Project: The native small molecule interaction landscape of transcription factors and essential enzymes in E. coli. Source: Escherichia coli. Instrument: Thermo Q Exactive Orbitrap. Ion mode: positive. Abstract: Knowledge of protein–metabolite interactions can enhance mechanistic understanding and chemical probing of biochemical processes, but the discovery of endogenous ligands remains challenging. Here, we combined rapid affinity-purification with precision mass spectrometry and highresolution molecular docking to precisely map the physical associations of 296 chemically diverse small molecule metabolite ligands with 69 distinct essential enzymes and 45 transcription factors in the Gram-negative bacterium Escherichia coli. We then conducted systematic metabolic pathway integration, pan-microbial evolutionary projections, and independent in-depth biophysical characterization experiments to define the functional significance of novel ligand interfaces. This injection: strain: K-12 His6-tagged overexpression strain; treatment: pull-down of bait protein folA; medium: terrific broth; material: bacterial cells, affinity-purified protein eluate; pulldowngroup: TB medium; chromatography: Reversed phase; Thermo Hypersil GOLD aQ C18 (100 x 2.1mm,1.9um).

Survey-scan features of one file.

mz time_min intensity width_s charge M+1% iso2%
250.891 1.20 1.3e5 9 - - -
392.050 1.20 1.1e5 19 - - -
253.931 1.21 1.8e5 9 - - -
416.876 1.21 1.6e5 9 - - -
344.019 1.21 1.6e5 11 - - -
396.816 1.21 1.1e5 12 - - -
120.123 1.21 8.1e4 35 - - -
222.086 1.23 1.4e5 36 - - -
330.050 1.23 1.2e5 24 - - -
811.961 1.23 1.1e5 14 - - -
449.983 1.23 8.9e4 16 - - -
319.190 1.23 7.8e4 11 - - -
409.990 1.25 1.1e5 6 - - -
186.221 1.25 8.3e4 17 - - -
199.216 1.27 2.2e5 19 - - -
290.883 1.27 8.8e4 8 - - -
330.845 1.31 2.1e5 15 - - -
248.911 1.31 9.1e4 17 - - -
202.216 1.31 6.0e4 29 - - -
235.143 1.33 1.4e5 25 - - -
199.130 1.33 1.2e5 17 - - -
165.136 1.33 1.1e5 20 - - -
203.243 1.33 1.0e5 19 - - -
288.065 1.37 7.5e4 12 - - -
188.029 1.37 6.5e4 10 - - -
499.017 1.39 4.9e4 8 - - -
184.057 1.41 6.3e4 7 - - -
164.920 1.41 6.1e4 29 - - -
302.228 1.43 7.5e4 73 - - -
108.081 1.43 6.4e4 17 - - -
458.817 1.43 4.8e4 8 - - -
436.809 1.45 7.9e4 11 - - -
575.111 1.45 7.7e4 13 - - -
282.044 1.47 8.8e4 35 - - -
1391.373 1.47 5.8e4 30 - - -
403.175 1.49 1.5e5 21 - - -
235.332 1.49 1.2e5 28 - - -
322.037 1.49 8.2e4 15 - - -
297.211 1.51 2.3e5 20 - - -
363.183 1.51 1.2e5 15 - - -
141.102 1.51 8.5e4 36 - - -
224.086 1.51 7.7e4 7 - - -
407.967 1.51 5.3e4 12 - - -
531.148 1.51 5.1e4 20 - - -
162.906 1.53 1.2e5 26 - - -
118.259 1.53 4.3e4 21 - - -
260.063 1.55 1.3e5 18 - - -
111.065 1.55 5.3e4 17 - - -
134.117 1.55 4.8e4 6 - - -
258.216 1.57 8.0e4 16 - - -
293.243 1.57 7.1e4 9 - - -
319.189 1.57 7.1e4 23 - - -
132.138 1.57 5.1e4 7 - - -
553.129 1.57 4.4e4 12 - - -
121.130 1.57 4.2e4 19 - - -
469.147 1.59 1.4e5 18 - - -
760.791 1.59 5.0e4 10 - - -
577.954 1.59 4.0e4 13 - - -
118.157 1.61 2.4e5 22 - - -
302.004 1.61 7.5e4 20 - - -
326.858 1.61 5.9e4 52 - - -
260.886 1.61 5.4e4 53 - - -
160.086 1.61 4.8e4 19 - - -
112.073 1.66 5.5e4 21 - - -
292.180 1.68 5.0e4 10 - - -
242.045 1.70 3.0e4 9 - - -
185.888 1.72 4.2e4 10 - - -
265.131 1.76 1.3e5 64 - - -
235.336 1.78 8.2e4 10 - - -
105.131 1.78 3.1e4 6 - - -
243.228 1.80 3.8e4 8 - - -
129.052 1.80 2.8e4 9 - - -
396.847 1.86 2.1e5 23 - - -
451.988 1.86 6.1e4 32 - - -
502.837 1.86 4.6e4 15 - - -
430.007 1.86 2.8e4 10 - - -
356.855 1.89 2.4e5 24 - - -
418.855 1.89 9.1e4 11 - - -
502.811 1.89 7.6e4 20 - - -
268.902 1.89 3.5e4 23 - - -
312.891 1.91 9.0e4 17 - - -
252.888 1.91 6.1e4 29 - - -
224.257 1.91 4.1e4 20 - - -
334.873 1.93 1.6e5 28 - - -
306.857 1.93 8.4e4 27 - - -
568.782 1.93 7.7e4 19 - - -
220.894 1.93 6.7e4 29 - - -
330.875 1.93 5.0e4 15 - - -
200.893 1.95 8.3e4 20 - - -
542.855 1.95 5.0e4 19 - - -
412.821 1.95 4.7e4 24 - - -
396.873 1.95 4.4e4 17 - - -
240.854 1.95 3.3e4 11 - - -
473.969 1.95 3.2e4 9 - - -
462.818 1.97 1.1e5 34 - - -
235.139 1.97 5.6e4 18 - - -
186.917 1.97 3.7e4 28 - - -
513.962 1.97 3.6e4 6 - - -
202.083 1.99 1.2e5 27 - - -
242.877 1.99 5.3e4 34 - - -
202.885 1.99 4.5e4 24 - - -
293.243 1.99 3.3e4 8 - - -
674.747 1.99 3.3e4 5 - - -
228.909 1.99 3.2e4 23 - - -
224.912 2.01 7.7e4 22 - - -
298.017 2.01 5.0e4 14 - - -
162.899 2.04 4.9e4 24 - - -
480.855 2.04 4.3e4 14 - - -
146.153 2.04 3.1e4 10 - - -
302.034 2.06 1.3e5 31 - - -
292.882 2.06 4.4e4 17 - - -
266.865 2.08 1.0e5 23 - - -
363.183 2.08 4.4e4 15 - - -
180.902 2.08 2.6e4 13 - - -
156.078 2.10 2.1e5 52 - - -
372.829 2.10 6.2e4 15 - - -
262.042 2.12 5.9e4 29 - - -
105.131 2.12 3.4e4 17 - - -
111.091 2.12 3.1e4 12 - - -
221.891 2.14 5.9e4 44 - - -
367.148 2.14 4.8e4 40 - - -
204.922 2.14 2.7e4 10 - - -
154.922 2.16 7.2e4 38 - - -
118.157 2.21 1.6e5 36 - - -
196.070 2.21 1.5e5 34 - - -
117.147 2.21 7.4e4 31 - - -
368.006 2.23 6.1e4 29 - - -
158.985 2.23 5.1e4 45 - - -
293.243 2.23 4.9e4 24 - - -
116.107 2.23 3.2e4 14 - - -
118.259 2.23 2.3e4 17 - - -
233.043 2.25 3.7e4 9 - - -
222.962 2.27 4.0e4 47 - - -
155.920 2.29 1.0e5 38 - - -
198.039 2.29 2.9e4 42 - - -
126.127 2.31 8.7e4 93 - - -
279.084 2.31 7.9e4 69 - - -
322.171 2.31 5.2e4 54 - - -
407.998 2.31 4.6e4 8 - - -
217.084 2.31 3.8e4 12 - - -
118.088 2.36 1.6e5 15 - - -
164.143 2.36 3.6e4 9 - - -
302.219 2.36 3.3e4 9 - - -
326.858 2.42 5.1e4 5 - - -
218.045 2.42 4.5e4 33 - - -
508.845 2.42 3.0e4 9 - - -
216.050 2.44 8.1e4 50 - - -
238.246 2.44 5.5e4 19 - - -
1391.370 2.44 4.0e4 26 - - -
473.969 2.44 3.5e4 21 - - -
201.069 2.46 4.0e4 14 - - -
877.816 2.46 3.8e4 20 - - -
265.365 2.48 1.1e5 19 - - -
242.028 2.50 7.4e4 19 - - -
118.151 2.50 2.5e4 8 - - -
118.156 2.53 1.5e5 23 - - -
120.138 2.53 7.5e4 17 - - -
219.085 2.53 3.5e4 15 - - -
183.042 2.55 2.8e4 9 - - -
164.127 2.57 2.2e5 153 - - -
204.246 2.57 6.6e4 10 - - -
368.006 2.57 4.7e4 14 - - -
457.996 2.57 3.3e4 14 - - -
177.055 2.59 2.3e5 50 - - -
233.043 2.59 4.2e4 22 - - -
326.858 2.59 3.8e4 9 - - -
224.257 2.59 3.4e4 49 - - -
217.048 2.61 9.5e4 50 - - -
217.084 2.61 3.4e4 22 - - -
202.975 2.61 3.3e4 12 - - -
117.986 2.61 2.5e4 19 - - -
200.980 2.65 6.0e4 55 - - -
414.032 2.65 5.3e4 19 - - -
146.153 2.65 5.0e4 32 - - -
118.157 2.68 1.7e5 31 - - -
304.096 2.68 1.3e5 69 - - -
709.150 2.68 1.3e5 132 - - -
338.009 2.68 4.1e4 8 - - -
261.883 2.68 3.5e4 10 - - -
407.998 2.68 3.0e4 13 - - -
443.973 2.68 2.9e4 14 - - -
261.073 2.70 6.4e4 78 - - -
498.014 2.70 3.1e4 10 - - -
492.403 2.72 1.7e5 116 1 45 -
704.799 2.72 2.9e4 12 - - -
462.819 2.76 3.3e4 8 - - -
180.101 2.76 3.2e4 6 - - -
199.073 2.78 1.0e5 49 - - -
117.959 2.80 4.5e4 60 - - -
363.197 2.80 3.8e4 21 - - -
162.906 2.80 3.3e4 14 - - -
111.092 2.80 2.8e4 6 - - -
265.134 2.83 1.4e5 26 - - -
603.953 2.83 6.2e4 24 - - -
295.168 2.83 4.6e4 17 - - -
513.963 2.83 3.6e4 21 - - -
541.978 2.83 3.5e4 10 - - -
187.113 2.85 4.8e4 12 - - -
118.088 2.87 1.8e5 31 - - -
323.163 2.87 1.3e5 60 - - -
235.336 2.87 6.3e4 10 - - -
260.063 2.87 4.2e4 6 - - -
1391.372 2.87 3.7e4 10 - - -
159.149 2.89 3.9e4 20 - - -
176.057 2.91 5.8e4 22 - - -
298.017 2.93 7.0e4 51 - - -
146.925 2.93 3.1e4 14 - - -
293.172 2.95 1.0e5 50 - - -
709.185 2.95 5.7e4 218 - - -
287.064 2.95 4.8e4 17 - - -
217.084 2.95 4.0e4 13 - - -
568.781 2.95 3.1e4 13 - - -
118.157 2.97 2.0e5 22 - - -
265.130 2.97 9.6e4 9 - - -
368.006 2.97 5.8e4 14 - - -
317.219 2.97 4.9e4 51 - - -
362.194 3.00 1.6e5 67 - - -
303.103 3.00 5.4e4 14 - - -
192.052 3.00 5.4e4 55 - - -
338.009 3.02 4.9e4 37 - - -
180.101 3.02 4.4e4 38 - - -
265.133 3.06 1.4e5 9 - - -
152.070 3.06 3.8e4 26 - - -
118.259 3.06 3.1e4 28 - - -
258.216 3.10 1.4e5 24 - - -
117.986 3.10 2.9e4 18 - - -
160.901 3.10 2.9e4 5 - - -
141.102 3.12 1.1e5 27 - - -
509.139 3.12 4.3e4 14 - - -
121.130 3.12 4.0e4 27 - - -
118.088 3.15 1.8e5 12 - - -
132.138 3.15 6.1e4 52 - - -
1391.374 3.15 4.1e4 20 - - -
144.138 3.17 4.8e4 13 - - -
265.361 3.21 1.5e5 40 - - -
118.094 3.21 3.7e4 12 - - -
118.157 3.29 1.9e5 15 - - -
235.332 3.29 1.0e5 114 - - -
117.959 3.32 2.8e4 8 - - -
575.111 3.34 5.8e4 69 - - -
302.228 3.34 4.3e4 17 - - -
137.115 3.36 7.2e4 50 - - -
521.096 3.36 2.7e4 15 - - -
118.157 3.38 1.6e5 12 - - -
402.295 3.38 5.4e4 13 - - -
139.988 3.42 4.0e4 32 - - -
238.104 3.42 3.5e4 8 - - -
203.243 3.46 6.8e4 14 - - -
265.135 3.49 1.4e5 26 - - -
118.158 3.49 1.2e5 5 - - -
159.149 3.49 4.4e4 28 - - -
279.264 3.49 4.1e4 34 - - -
118.020 3.49 2.5e4 8 - - -
144.138 3.51 4.2e4 18 - - -
118.088 3.53 2.2e5 29 - - -
372.285 3.53 6.9e4 12 - - -
120.123 3.53 5.4e4 95 - - -
367.148 3.53 5.3e4 46 - - -
302.004 3.53 4.6e4 19 - - -
235.142 3.55 1.2e5 19 - - -
298.017 3.55 4.4e4 13 - - -
194.117 3.57 3.7e4 6 - - -
118.157 3.59 2.0e5 18 - - -
146.153 3.59 5.0e4 32 - - -
414.032 3.64 5.1e4 13 - - -
156.078 3.66 1.2e5 29 - - -
877.817 3.68 4.4e4 24 - - -
177.055 3.70 2.4e5 8 - - -
304.096 3.70 1.8e5 6 - - -
199.073 3.70 1.7e5 8 - - -
323.163 3.70 1.6e5 8 - - -
116.962 3.70 1.6e5 5 - - -
158.986 3.70 1.6e5 9 - - -
493.407 3.70 5.7e4 26 - - -
268.256 3.74 1.8e5 385 - - -
118.087 3.74 1.3e5 4 - - -
252.120 3.74 5.0e4 8 - - -
170.177 3.76 1.7e5 8 - - -
381.190 3.76 5.9e4 46 - - -
1391.374 3.76 4.8e4 26 - - -
155.117 3.76 4.0e4 22 - - -
203.243 3.78 7.9e4 13 - - -
200.219 3.78 5.1e4 37 - - -
317.210 3.78 3.5e4 10 - - -
118.151 3.87 3.0e4 11 - - -
265.131 3.89 1.4e5 43 - - -
304.096 3.91 2.4e5 6 - - -
115.964 3.91 2.3e5 6 - - -
116.962 3.91 2.1e5 9 - - -
199.073 3.91 1.6e5 9 - - -
192.052 3.91 1.2e5 10 - - -
364.189 3.91 1.1e5 8 - - -
341.995 3.91 5.7e4 37 - - -
224.257 3.91 5.6e4 20 - - -
194.117 3.93 3.7e4 28 - - -
164.127 3.95 2.2e5 203 - - -
265.366 3.95 1.3e5 22 - - -
329.246 3.98 6.0e4 27 - - -
137.115 4.00 6.4e4 57 - - -
181.131 4.00 3.9e4 19 - - -
290.882 4.02 3.9e4 24 - - -
152.070 4.04 4.1e4 23 - - -
235.143 4.06 8.8e4 10 - - -
509.140 4.06 6.5e4 88 - - -
196.070 4.08 4.5e4 31 - - -
1391.373 4.10 5.1e4 9 - - -
117.986 4.10 4.6e4 28 - - -
603.952 4.10 3.1e4 6 - - -
203.243 4.15 4.9e4 19 - - -
265.135 4.19 1.3e5 47 - - -
203.241 4.21 6.3e4 14 - - -
317.218 4.21 4.6e4 25 - - -
202.216 4.23 4.1e4 8 - - -
118.094 4.25 5.9e4 10 - - -
118.088 4.27 2.1e5 28 - - -
105.132 4.27 4.1e4 13 - - -
370.042 4.29 6.1e4 19 - - -
404.179 4.34 6.6e4 24 - - -
295.237 4.34 6.0e4 9 - - -
329.245 4.36 6.2e4 10 - - -
180.101 4.36 4.3e4 20 - - -
525.083 4.38 4.4e4 20 - - -
184.888 4.38 4.2e4 14 - - -
218.070 4.38 4.1e4 11 - - -
202.216 4.40 4.1e4 33 - - -
218.189 4.40 2.8e4 9 - - -
302.034 4.42 5.3e4 15 - - -
121.130 4.42 3.8e4 8 - - -
186.911 4.42 3.6e4 13 - - -
389.282 4.44 1.2e5 24 - - -
286.247 4.44 4.5e4 15 - - -
553.129 4.46 8.3e4 17 - - -
203.243 4.53 7.9e4 6 - - -
181.100 4.53 7.5e4 32 - - -
341.995 4.53 4.7e4 27 - - -
115.964 4.53 3.4e4 13 - - -
404.179 4.57 5.6e4 23 - - -
111.065 4.59 2.6e4 9 - - -
531.148 4.61 9.3e4 31 - - -
575.111 4.61 5.6e4 57 - - -
180.101 4.61 5.1e4 5 - - -
118.156 4.63 2.4e5 27 - - -
178.158 4.63 2.2e5 18 1 15 -
235.333 4.63 1.4e5 13 - - -
164.143 4.63 1.3e5 25 - - -
118.087 4.66 1.9e5 17 - - -
469.147 4.66 1.5e5 87 - - -
877.818 4.66 5.2e4 34 - - -
352.032 4.66 5.1e4 18 - - -
144.138 4.66 4.7e4 43 - - -
143.154 4.66 4.6e4 11 - - -
369.313 4.70 1.9e5 10 - - -
377.178 4.72 6.1e4 10 - - -
181.130 4.74 5.0e4 17 - - -
361.149 4.74 4.3e4 11 - - -
399.160 4.82 4.1e4 8 - - -
493.407 4.85 4.9e4 29 - - -
329.246 4.89 4.7e4 23 - - -
118.225 4.89 3.5e4 6 - - -
118.152 4.89 3.4e4 10 - - -
224.257 4.93 4.4e4 34 - - -
531.148 4.95 5.9e4 18 - - -
118.259 4.95 4.4e4 88 - - -
419.118 4.95 3.8e4 20 - - -
341.995 4.97 5.9e4 24 - - -
204.250 4.99 5.4e4 55 - - -
240.221 4.99 4.3e4 38 - - -
196.070 5.04 6.3e4 10 - - -
181.100 5.04 3.7e4 11 - - -
192.174 5.08 8.2e4 13 - - -
126.127 5.08 5.1e4 31 - - -
118.020 5.08 3.5e4 17 - - -
152.070 5.10 4.8e4 10 - - -
459.110 5.12 6.6e4 36 - - -
186.221 5.14 6.4e4 68 - - -
235.331 5.23 1.1e5 34 - - -
300.264 5.23 1.0e5 15 - - -
183.149 5.25 8.7e4 10 - - -
381.190 5.25 6.7e4 41 - - -
121.130 5.25 3.5e4 10 - - -
355.196 5.27 4.4e4 9 - - -
323.181 5.29 6.1e4 18 - - -
709.184 5.29 5.5e4 11 - - -
329.246 5.29 5.5e4 18 - - -
118.225 5.29 3.6e4 10 - - -
514.252 5.38 4.4e4 9 - - -
265.136 5.40 1.1e5 26 - - -
265.366 5.40 1.1e5 14 - - -
132.138 5.42 5.4e4 14 - - -
877.818 5.42 5.2e4 48 - - -
157.169 5.42 4.9e4 8 - - -
493.407 5.42 3.6e4 11 - - -
377.178 5.44 6.8e4 43 - - -
204.250 5.44 5.2e4 8 - - -
265.361 5.48 1.5e5 38 - - -
224.257 5.48 6.0e4 13 - - -
536.233 5.50 9.9e4 48 - - -
342.197 5.50 4.9e4 8 - - -
363.147 5.52 8.4e4 23 - - -
419.118 5.52 5.6e4 33 - - -
